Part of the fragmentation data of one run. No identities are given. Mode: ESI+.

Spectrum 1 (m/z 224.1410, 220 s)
mass/charge	165.055	93.070	121.066	101.951	166.057	97.970	119.052	142.980	163.074	79.056	60.080	141.957	137.964	182.957	91.055	167.073	94.073	182.973	167.060	143.955	58.068	121.097
height	999	307	274	121	106	90	54	43	40	39	38	35	30	27	26	25	19	15	14	14	14	13

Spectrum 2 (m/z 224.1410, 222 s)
mass/charge	165.055	93.070	121.066	101.950	97.970	166.059	79.054	141.959	167.071	122.069	119.051	163.073	99.965	141.934	91.054	60.081	182.964	137.059	176.033	58.065	94.075	98.970
height	999	326	312	204	117	78	76	58	57	45	42	34	28	26	23	22	21	21	20	19	19	18

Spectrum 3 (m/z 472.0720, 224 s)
mass/charge	304.010	316.010	305.014	139.040	306.007	317.015	289.068	318.006	454.043	147.044	293.125	307.005	287.057	140.046	261.999	276.018	163.042	304.058	151.042
height	999	270	194	128	107	61	50	42	39	32	21	18	17	14	13	11	10	10	10

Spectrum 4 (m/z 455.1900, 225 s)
mass/charge	139.040	289.071	153.018	290.075	151.038	121.101	163.039	231.100	205.052	140.044	301.072	179.069	287.057	93.070	149.096	147.044	167.105	287.132	232.106	291.077	259.132	288.064
height	999	979	161	143	117	114	107	83	72	66	59	49	45	29	24	23	23	22	22	21	21	16

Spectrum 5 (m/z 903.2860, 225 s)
mass/charge	309.098	147.045	287.055	145.050	310.100	291.087	85.029	455.154	163.061	288.059	127.040	129.055	165.056	148.048	255.086	179.055	147.067	595.142	311.102	273.098	456.160	292.088
height	999	530	519	201	169	163	93	91	87	87	64	61	46	41	38	37	36	30	28	26	26	26

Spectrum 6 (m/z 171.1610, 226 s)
mass/charge	89.071	72.045	89.940	112.957	130.967	83.086	96.962	90.074	113.964	71.930	72.939	129.955	55.052	128.955	73.048	131.927	97.964	158.081
height	999	413	196	187	166	154	51	41	27	24	17	17	16	15	13	13	12	11

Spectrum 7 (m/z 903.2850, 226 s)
mass/charge	309.097	287.056	147.046	145.049	310.100	599.150	288.056	291.082	163.061	598.131	455.157	85.029	129.052	600.143	147.069	165.057	127.040	291.098	287.128	309.025	311.111	292.090
height	999	652	524	227	204	158	151	147	120	99	96	95	81	71	50	45	44	42	41	36	35	34

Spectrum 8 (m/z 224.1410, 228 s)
mass/charge	165.055	93.071	121.065	97.969	101.950	166.060	119.052	141.959	79.055	58.065	163.074	122.068	91.056	138.971	183.094	165.094	113.966	137.962	167.109	137.971	60.082	99.969
height	999	365	349	149	122	109	70	60	45	38	36	34	32	26	24	24	21	21	18	16	15	15

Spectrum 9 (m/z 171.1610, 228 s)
mass/charge	112.956	130.967	89.940	89.071	96.962	72.045	71.930	128.951	97.964	113.962	129.957	130.050	158.080	83.086	55.935	131.933	72.937	133.068	112.034	137.026	98.963	131.983
height	999	958	837	554	323	293	140	132	115	85	74	71	64	61	52	45	43	39	36	35	32	32

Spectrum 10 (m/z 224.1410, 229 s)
mass/charge	165.056	121.065	93.071	101.951	97.970	166.059	141.960	79.054	94.075	97.962	137.964	91.054	122.069	163.070	167.060	58.065	119.053	60.082	141.937	176.073	207.042	182.959
height	999	359	355	156	123	110	75	69	56	55	41	34	31	31	30	30	29	22	18	17	17	15

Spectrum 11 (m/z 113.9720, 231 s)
mass/charge	59.075	77.043	75.027	58.061	58.068	84.011	65.042	72.939	73.001	73.047
height	999	660	553	532	389	369	357	349	175	155

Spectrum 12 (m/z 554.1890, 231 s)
mass/charge	250.108	262.108	251.111	384.144	205.050	263.111	385.149	339.086	177.056	217.051	311.091	252.112	402.154	206.053	123.044	250.151	238.108
height	999	362	170	154	135	66	48	40	26	24	24	20	17	14	12	11	11

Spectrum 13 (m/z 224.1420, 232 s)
mass/charge	165.055	93.070	121.065	97.970	101.950	163.073	166.061	141.957	119.047	79.058	99.967	79.051	137.963	91.055	58.065	94.071	207.988	105.069	81.071	60.081	167.057	141.936
height	999	275	247	151	146	70	70	51	41	40	33	32	31	26	22	19	17	17	16	14	14	13

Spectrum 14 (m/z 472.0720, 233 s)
mass/charge	334.020	167.994	304.010	139.040	335.024	454.042	287.055	336.015	168.996	305.013	169.990	455.042	259.059	306.006	163.040	140.043	292.011	456.036	136.022	333.081	288.056	319.027
height	999	817	289	201	167	166	97	92	75	66	63	42	39	31	19	18	18	18	18	17	15	15

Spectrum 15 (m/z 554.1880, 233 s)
mass/charge	250.108	262.108	384.147	251.109	205.051	163.076	131.049	385.146	139.040	369.053	263.111	496.112	386.132	153.020	250.135	252.112	177.057	236.100	425.180	147.044	191.076	390.066
height	999	234	160	126	87	60	54	43	36	34	32	28	26	24	23	21	20	20	20	19	19	18

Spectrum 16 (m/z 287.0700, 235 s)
mass/charge	163.076	139.039	249.053	147.045	123.045	248.001	163.033	165.059	170.915	249.035	187.999
height	999	842	599	513	448	390	374	327	305	267	265

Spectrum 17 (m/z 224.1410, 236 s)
mass/charge	165.055	93.070	121.066	97.968	101.951	79.056	141.959	166.057	119.048	60.082	94.074	103.053	163.073	137.964	142.967	141.937	138.970	142.979	113.966	120.056	133.100	119.088
height	999	347	244	128	120	99	78	76	47	40	37	30	27	25	22	22	22	19	13	13	13	12

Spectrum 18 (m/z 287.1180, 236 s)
mass/charge	139.039	163.041	153.022	179.035	147.042	165.054	247.120	123.040	107.081	206.934	133.100	249.050	205.052	231.963	270.131
height	999	481	206	191	179	177	168	163	156	142	127	121	119	105	105

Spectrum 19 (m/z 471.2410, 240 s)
mass/charge	333.078	335.092	304.012	334.081	139.039	167.995	112.076	334.030	316.014	311.064	433.085	214.142	147.119	334.013	439.117	153.020	317.019	332.992	336.108	454.035	394.103	438.125
height	999	443	157	128	106	92	91	90	83	69	63	62	57	56	56	48	48	48	46	43	41	40

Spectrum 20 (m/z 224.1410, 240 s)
mass/charge	165.055	93.071	121.066	101.951	79.055	97.969	141.961	166.060	119.050	138.974	182.961	122.066	58.064	142.980	103.055	60.080	167.068	178.131	91.053	141.942	98.976	94.072
height	999	439	362	170	107	99	94	85	63	43	40	38	37	32	29	28	28	24	23	22	22	21

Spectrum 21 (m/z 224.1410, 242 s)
mass/charge	165.055	93.070	121.066	101.950	166.061	97.968	79.056	58.066	141.961	137.964	138.971	60.081	167.073	94.071	91.055	119.048	98.971	182.965	122.066	142.980	142.965	151.038
height	999	329	299	161	105	87	64	57	47	37	32	31	30	30	29	29	24	22	21	20	20	19

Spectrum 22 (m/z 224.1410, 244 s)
mass/charge	165.055	121.065	93.071	97.968	101.951	166.058	79.054	119.050	200.090	141.960	182.961	91.053	186.969	94.074	141.938	137.963	167.066	142.976	58.069	97.028	120.053	183.059
height	999	300	291	127	118	101	69	66	46	41	38	35	30	24	24	22	22	20	18	16	15	14

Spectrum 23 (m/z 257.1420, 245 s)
mass/charge	229.134	229.097	228.090	242.105	230.138	212.107	230.117	214.119	164.070	201.139	240.103	202.123	200.096	201.099	122.060	213.108	187.088	184.113	243.109	211.088	239.120	230.095
height	999	318	196	179	157	143	131	78	75	65	63	59	45	45	45	41	37	37	33	30	30	30

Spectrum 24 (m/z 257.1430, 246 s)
mass/charge	229.134	229.096	228.089	212.108	230.138	242.105	230.120	230.108	201.139	214.110	202.123	122.061	136.930	240.102	187.087	175.007	184.111	200.097	213.109	227.081	197.086	201.101
height	999	332	227	212	172	111	92	85	66	61	61	60	54	51	48	45	45	37	35	34	32	31

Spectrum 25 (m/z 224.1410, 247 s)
mass/charge	165.055	93.070	121.065	101.951	166.058	97.970	79.054	119.050	137.964	122.070	94.074	91.053	58.068	60.083	142.974	138.971	141.964	77.035	182.962	97.946	79.062	97.994
height	999	281	247	144	133	104	95	48	40	38	25	25	24	23	22	21	20	20	19	15	15	14

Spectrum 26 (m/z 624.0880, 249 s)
mass/charge	454.040	486.030	334.022	455.045	487.036	287.055	167.993	456.041	139.040	153.018	136.021	335.020	304.006	472.047	488.034	336.014	319.033	305.023	147.043	170.003	473.051	457.041
height	999	705	669	289	267	215	204	189	142	139	121	118	116	96	90	89	59	51	47	44	38	31

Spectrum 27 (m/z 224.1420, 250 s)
mass/charge	165.056	93.071	101.950	121.067	97.970	141.958	166.059	79.055	122.069	60.080	94.073	142.977	58.065	138.972	155.034	182.960	77.038	141.938	119.046	91.051	137.962	147.045
height	999	377	252	227	172	94	86	73	67	52	48	42	41	34	33	32	32	30	24	22	21	20

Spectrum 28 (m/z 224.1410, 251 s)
mass/charge	165.055	93.070	121.065	101.951	97.969	166.059	141.960	79.053	119.050	182.963	122.070	142.976	94.072	99.045	58.068	167.065	138.971	137.964	91.056	60.081	183.137	141.935
height	999	375	272	207	150	108	82	78	44	40	38	38	37	32	30	29	28	28	27	27	25	24

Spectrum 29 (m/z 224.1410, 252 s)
mass/charge	165.055	121.065	93.070	101.951	79.055	141.959	97.969	166.059	119.051	142.976	138.971	58.065	182.963	94.075	146.039	122.070	60.081	182.071	141.933	91.054	99.968	98.969
height	999	320	310	197	103	96	92	92	64	56	41	41	30	28	26	25	23	23	21	21	20	20

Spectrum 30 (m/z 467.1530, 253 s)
mass/charge	163.039	131.049	319.081	287.092	467.147	132.058	147.039	320.089	288.091	316.068	147.047	164.042	361.122	344.005	415.129	338.165	407.789	139.040	153.108	167.026	109.100	315.113
height	999	657	514	366	200	75	65	57	55	54	51	49	47	46	42	37	37	36	36	35	34	33

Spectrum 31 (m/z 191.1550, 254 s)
mass/charge	138.067	173.132	135.081	135.044	109.103	107.087	149.133	131.087	110.072	121.100	123.082	147.118	149.095	133.099	111.968	109.065	71.952	145.101	136.083	158.112	174.138	97.063
height	999	210	158	130	104	64	58	56	55	51	43	43	40	37	31	30	27	24	24	19	18	17

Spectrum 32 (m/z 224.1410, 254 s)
mass/charge	165.055	121.066	93.070	101.951	97.969	166.060	79.056	119.051	122.070	91.056	137.963	182.960	94.075	141.964	60.080	141.954	77.038	167.067	142.976	58.065	103.054	207.034
height	999	322	298	193	100	97	93	52	49	40	37	36	33	30	29	27	27	21	21	21	19	17

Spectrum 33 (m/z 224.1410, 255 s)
mass/charge	165.055	121.064	93.070	101.950	167.060	166.056	195.057	97.969	79.055	142.978	91.053	119.050	141.957	168.067	141.937	138.971	209.114	58.065	99.968	166.069	60.080	195.042
height	999	332	303	276	187	166	136	134	96	57	45	41	40	40	40	38	36	35	34	24	24	20

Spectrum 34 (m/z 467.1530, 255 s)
mass/charge	163.041	131.050	319.082	287.090	164.044	139.038	112.074	317.091	321.094	149.049	288.101	268.113	317.111	211.096	286.225	260.089	412.101	235.875	183.085	317.144	379.094	407.113
height	999	753	412	372	164	73	68	65	57	55	52	52	51	49	49	45	43	42	41	40	39	38

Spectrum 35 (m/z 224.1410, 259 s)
mass/charge	165.055	93.070	121.065	101.950	97.968	166.058	79.055	141.960	119.049	91.055	138.971	94.073	58.064	167.060	99.967	137.965	142.975	122.068	113.096	182.958	113.966	179.995
height	999	332	286	251	152	115	104	80	74	47	39	37	32	25	24	23	21	21	19	19	17	16

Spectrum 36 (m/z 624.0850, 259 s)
mass/charge	454.040	316.009	455.045	304.009	317.010	456.037	139.041	318.008	472.050	436.031	287.055	457.041	305.013	438.032	421.061	288.058	292.014	153.017	306.008	473.056	319.008	269.117
height	999	695	283	217	175	102	90	80	74	50	48	29	28	20	19	19	18	16	16	15	13	13

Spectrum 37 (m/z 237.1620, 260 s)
mass/charge	159.118	181.085	219.138	177.128	195.087	137.060	163.077	160.119	195.937	121.065	201.128	191.143	131.089	151.075	139.074	152.017	163.070	138.065	93.073	135.082	178.131	153.087
height	999	652	472	305	263	211	200	141	133	118	106	102	101	100	99	98	96	93	87	81	79	78

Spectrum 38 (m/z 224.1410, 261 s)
mass/charge	165.055	93.070	121.064	101.950	97.969	166.058	79.054	119.051	58.065	141.962	142.974	122.069	137.966	167.070	98.967	179.995	207.985	103.049	113.963	91.056	60.083	137.059
height	999	297	228	191	107	84	67	57	47	39	36	35	31	26	23	23	21	19	19	17	17	16

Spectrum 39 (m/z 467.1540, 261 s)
mass/charge	163.040	131.050	319.081	287.092	164.043	317.102	320.085	132.053	165.053	288.095	299.092	123.045	177.053	153.019	181.049	318.105	145.029
height	999	671	452	156	115	81	80	70	35	28	22	21	21	16	13	11	10

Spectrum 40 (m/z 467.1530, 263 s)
mass/charge	163.040	131.050	319.082	287.092	320.085	164.043	132.054	317.101	149.062	165.053	135.043	288.089	145.038	147.047	153.016	95.049	139.034	289.097
height	999	706	532	242	140	98	64	33	22	20	18	13	13	12	12	11	11	10

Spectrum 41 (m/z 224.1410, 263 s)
mass/charge	165.055	93.071	121.066	101.950	97.969	166.061	79.055	119.049	142.976	122.068	138.972	58.065	60.080	141.963	91.054	107.089	184.094	137.968	94.076	167.058	113.963	141.937
height	999	291	289	261	131	113	77	65	45	31	29	28	25	22	21	21	21	20	19	17	16	16

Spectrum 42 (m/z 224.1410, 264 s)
mass/charge	165.056	93.070	121.066	101.951	166.058	141.959	97.969	79.055	60.081	119.050	58.064	141.928	91.055	142.975	141.940	98.971	99.970	169.145	182.958	167.065	147.040	137.960
height	999	299	259	170	139	123	107	88	53	46	25	25	25	19	18	16	16	16	16	15	14	14

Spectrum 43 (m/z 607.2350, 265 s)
mass/charge	303.048	139.039	319.088	257.132	410.127	523.093	304.002	427.237	399.093	263.165	344.107	389.940	289.025	353.177	457.674	441.122	300.125	163.039	375.023	562.245	145.101	303.137
height	999	464	252	216	201	201	180	177	175	170	170	160	155	142	142	137	134	131	131	131	129	129

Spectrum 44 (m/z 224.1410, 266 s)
mass/charge	165.055	93.071	121.065	101.950	97.969	79.056	166.059	141.960	142.975	141.937	119.049	91.055	167.074	58.065	94.073	60.082	99.968	77.040	110.026	138.967	98.961	182.961
height	999	291	252	181	128	98	93	68	55	39	36	30	28	28	21	19	19	18	17	15	14	13

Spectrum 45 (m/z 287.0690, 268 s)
mass/charge	139.038	229.135	257.128	167.106	249.050	165.056	229.124	206.935	121.099	171.112	271.173	103.889	132.055	250.053	110.993	165.908	209.079	279.138	135.080	123.046	147.046	149.054
height	999	366	333	311	200	199	190	189	172	167	149	143	140	136	125	125	125	125	122	117	110	107

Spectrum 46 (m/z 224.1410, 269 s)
mass/charge	165.054	93.069	121.066	101.951	166.058	97.968	119.050	58.064	79.055	91.053	167.072	122.070	60.082	99.970	103.054	141.958	113.966	165.082	121.041	94.075	182.963	137.961
height	999	440	317	247	100	97	55	51	49	37	29	28	26	23	23	21	21	19	18	18	17	17

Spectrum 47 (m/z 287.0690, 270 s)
mass/charge	139.038	229.132	249.050	147.047	121.102	207.074	123.046	163.036	74.012	215.075	105.072	159.117	62.903	222.057	203.992	229.117	145.100	162.055	62.057	206.974	205.093	184.027
height	999	498	428	271	228	195	162	156	150	146	141	141	139	137	136	135	134	132	130	123	118	116

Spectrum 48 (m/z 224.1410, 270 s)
mass/charge	165.056	93.071	121.066	101.951	166.060	97.968	119.052	79.054	94.074	58.065	142.977	141.960	60.080	99.969	141.935	182.965	179.128	137.964	167.065	121.103	165.083	98.958
height	999	341	216	210	108	76	68	66	43	43	38	36	36	31	29	24	23	18	18	17	16	15

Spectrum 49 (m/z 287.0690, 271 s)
mass/charge	139.039	249.050	163.037	123.043	247.228	187.038	215.134	273.186	208.014	176.021	257.127	205.053	271.116	209.095	166.062	168.912	190.065	121.062	179.072	219.048	121.099	167.032
height	999	213	198	177	169	147	146	138	131	126	123	122	120	117	116	114	109	106	106	106	103	100

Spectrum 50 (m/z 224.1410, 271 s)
mass/charge	165.055	93.070	121.065	101.951	97.969	119.051	132.044	166.060	79.053	182.961	137.962	141.958	142.978	94.075	141.934	100.113	91.053	122.069	60.080	58.066	167.068	138.974
height	999	345	297	249	113	90	89	85	60	59	39	36	34	30	24	24	24	23	22	21	21	19

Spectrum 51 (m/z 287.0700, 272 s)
mass/charge	139.038	249.050	111.112	207.067	258.139	192.069	145.888	95.085	273.186	167.039	195.941	255.112	216.977	228.072	261.320	170.152	163.048	205.015	229.144	177.067	199.160	206.993
height	999	690	367	332	325	242	213	177	166	166	164	164	162	157	147	145	143	136	133	127	114	112

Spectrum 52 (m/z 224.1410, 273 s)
mass/charge	165.055	93.071	121.066	101.949	79.056	97.969	122.071	58.065	141.960	166.058	138.973	137.966	182.960	119.049	60.081	91.054	166.049	142.974	141.939	94.073	107.063	139.971
height	999	403	231	170	115	106	78	74	71	60	59	43	34	32	31	26	24	23	23	20	18	18

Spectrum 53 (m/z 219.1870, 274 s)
mass/charge	203.144	204.148	119.049	136.930	178.117	163.040	135.044	121.101
height	999	106	93	60	58	38	36	36

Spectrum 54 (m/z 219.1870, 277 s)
mass/charge	203.143	178.123	136.931	119.051	163.038	204.148	136.050	205.092	91.056	121.102	141.009	135.998	133.098	118.922	92.052	81.068	135.028	201.036
height	999	376	308	182	160	108	69	67	63	61	60	56	48	48	46	42	41	37

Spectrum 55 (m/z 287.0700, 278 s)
mass/charge	207.079	125.001	125.106	139.038	269.094	83.087	249.050	271.103	272.120	271.119	249.101	208.083	163.077	249.009	207.102	279.096	249.159	151.046	270.098	69.069	230.089	60.969
height	999	562	233	143	123	106	86	67	63	62	60	57	56	56	52	52	48	44	44	41	40	39

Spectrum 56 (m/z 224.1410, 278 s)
mass/charge	165.055	93.070	121.065	101.950	79.054	166.060	97.968	138.972	119.050	182.963	91.052	122.067	142.050	147.051	81.069	123.080	141.959	163.148	58.066	142.979	141.936	199.080
height	999	307	287	246	80	79	64	37	37	36	26	26	23	22	21	21	21	21	19	18	18	16

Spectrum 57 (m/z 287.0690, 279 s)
mass/charge	139.040	207.080	125.002	249.050	139.028	271.111	164.073	163.042	83.087	250.047	125.107	257.046	147.061	167.038	225.077	123.041	95.097	57.069	166.969	227.082	186.125	208.093
height	999	767	566	302	282	221	198	181	165	161	151	143	141	120	116	113	96	90	88	87	85	85

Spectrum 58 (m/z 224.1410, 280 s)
mass/charge	165.056	93.071	121.066	101.951	79.056	166.060	97.969	119.047	141.958	58.065	137.966	91.053	208.170	209.153	141.934	180.180	122.066	182.966	100.066	99.972	163.148	180.168
height	999	272	233	205	86	84	71	63	53	48	45	31	29	27	24	22	21	21	19	18	18	17

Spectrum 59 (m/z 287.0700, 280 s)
mass/charge	139.041	249.047	162.937	123.046	165.021	165.055	147.048	168.916	250.201	269.090	170.917	177.856	245.139	257.124	213.062	147.123	275.111	201.053	259.068	259.746	207.083
height	999	326	200	193	180	180	173	151	135	118	114	114	113	113	109	106	103	97	93	91	84

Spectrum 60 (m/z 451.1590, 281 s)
mass/charge	147.045	131.050	303.085	287.091	148.048	304.088	132.053	288.093	165.057	413.264	305.093
height	999	732	420	156	100	94	70	29	26	15	13

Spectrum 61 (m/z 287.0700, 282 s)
mass/charge	139.038	163.074	147.045	177.093	203.108	250.204	227.023	241.050	249.053	165.054	161.127	131.055	219.864	87.897	249.038	243.160	123.049	173.147	161.097	116.052	165.063	207.065
height	999	840	769	418	398	328	319	298	296	264	253	223	214	207	202	196	189	182	171	159	159	158

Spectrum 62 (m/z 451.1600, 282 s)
mass/charge	147.045	131.050	303.087	287.090	148.048	304.092	132.051	165.055	149.055	288.097	305.091	413.274	119.051	271.037	132.063	413.210
height	999	708	481	157	117	87	49	33	23	21	14	13	13	13	12	11

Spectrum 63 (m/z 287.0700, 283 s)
mass/charge	163.073	177.089	139.038	243.160	249.051	162.056	225.111	249.035	133.099	207.098	225.147	139.052	69.068	123.047	273.073	107.080	135.085	165.054	178.088	131.049	95.083	229.139
height	999	371	245	195	109	106	89	84	83	72	72	70	62	62	61	56	55	51	50	46	44	43

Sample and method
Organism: Camellia sinensis
Study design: Interlaboratory comparison of untargeted mass spectrometry data on green tea samples. Tea samples were each analysed in triplicate to assess sources of variability between labs and instruments.
Material: green tea
Title: Interlaboratory Comparison of Untargeted Mass Spectrometry Data Uncovers Underlying Causes for Variability
MassIVE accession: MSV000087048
